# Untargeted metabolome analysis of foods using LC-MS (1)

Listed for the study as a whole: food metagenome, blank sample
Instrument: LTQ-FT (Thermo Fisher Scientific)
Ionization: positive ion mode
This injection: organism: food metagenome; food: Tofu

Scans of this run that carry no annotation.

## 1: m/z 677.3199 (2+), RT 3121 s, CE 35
dominant [above 60% of base peak]: 428.098 602.190 645.719 652.919 659.029 800.407 948.818 974.958. major [25-60%]: 331.731 462.051 469.568 488.169 497.179 650.221 655.503 685.896 829.661 1152.334.

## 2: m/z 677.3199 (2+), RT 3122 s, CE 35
dominant [above 60% of base peak]: 975.243. major [25-60%]: 378.750. minor [5-25%]: 300.664 348.632 379.612 395.868 497.634 505.829 513.301 563.385 596.131 615.164 632.340 633.638 641.548 658.907 660.414 812.987.

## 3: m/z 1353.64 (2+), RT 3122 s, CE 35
dominant [above 60% of base peak]: 1975.102. major [25-60%]: 1969.298 1977.332 1987.737 1999.802. minor [5-25%]: 1785.096 1917.290 1932.165 1938.235 1947.931 1958.265 1961.633 1967.947 1970.743 1983.766 1995.361 1997.587 1999.158.

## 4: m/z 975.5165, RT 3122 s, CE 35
dominant [above 60% of base peak]: 457.365 616.376 813.536 940.506 943.405 951.014. major [25-60%]: 597.726 632.582 772.588 873.398 910.437 947.501 964.529. minor [5-25%]: 562.182 576.375 615.510 711.783 958.050.

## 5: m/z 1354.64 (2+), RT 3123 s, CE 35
dominant [above 60% of base peak]: 1962.539. major [25-60%]: 1996.729. minor [5-25%]: 1885.135 1911.132 1945.827 1946.990 1949.628 1954.765 1959.338 1965.212 1976.025 1978.741 1981.416 1983.307 1984.389 1986.247 1992.157. trace [below 5%]: 1917.049.

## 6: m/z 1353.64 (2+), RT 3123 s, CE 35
dominant [above 60% of base peak]: 1927.040 1951.842 1989.298 1992.524. major [25-60%]: 1875.839 1910.626 1945.571 1972.138 1995.302 1996.120. minor [5-25%]: 1481.332 1901.566 1903.887 1962.792 1966.617 1970.378 1985.177 1986.457.

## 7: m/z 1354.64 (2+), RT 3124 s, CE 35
dominant [above 60% of base peak]: 1878.317 1940.365. major [25-60%]: 1944.847 1979.437 1994.501. minor [5-25%]: 1766.676 1872.724 1883.436 1886.083 1886.855 1923.711 1928.438 1953.604 1966.775 1968.162 1975.618 1981.321 1990.942.

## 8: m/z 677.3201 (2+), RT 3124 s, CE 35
dominant [above 60% of base peak]: 515.279 645.542 975.177. major [25-60%]: 409.189 617.419 659.517 844.624. minor [5-25%]: 252.234 267.578 422.351 449.801 501.282 505.968 520.419 562.432 602.265 651.220 798.334.

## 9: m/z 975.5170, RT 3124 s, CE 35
dominant [above 60% of base peak]: 948.009 951.075. major [25-60%]: 929.621 932.624 939.244 964.388. minor [5-25%]: 439.385 860.530 900.057 910.629 917.950 943.267 943.913 946.350 949.391 950.034 956.988 958.442.

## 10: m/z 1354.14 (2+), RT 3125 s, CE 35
dominant [above 60% of base peak]: 1957.226 1995.083 1996.324. major [25-60%]: 1848.513 1918.883 1941.761 1987.459. minor [5-25%]: 1749.220 1834.609 1897.899 1902.885 1931.207 1935.577 1955.855 1976.204 1978.018 1980.726 1997.177.

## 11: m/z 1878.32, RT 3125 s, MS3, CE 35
dominant [above 60% of base peak]: 1876.400. major [25-60%]: 603.067 864.232 1733.694 1801.111 1822.652 1843.143. minor [5-25%]: 1104.610 1699.638 1783.920 1812.442 1839.629 1852.542.

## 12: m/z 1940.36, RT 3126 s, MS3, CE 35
dominant [above 60% of base peak]: 1898.383 1900.023. major [25-60%]: 1796.876 1862.273 1870.162 1933.220 1937.828. minor [5-25%]: 1877.045 1883.760 1891.849 1897.291 1902.103 1906.353 1911.151 1915.731 1918.345 1926.076. trace [below 5%]: 1863.320.
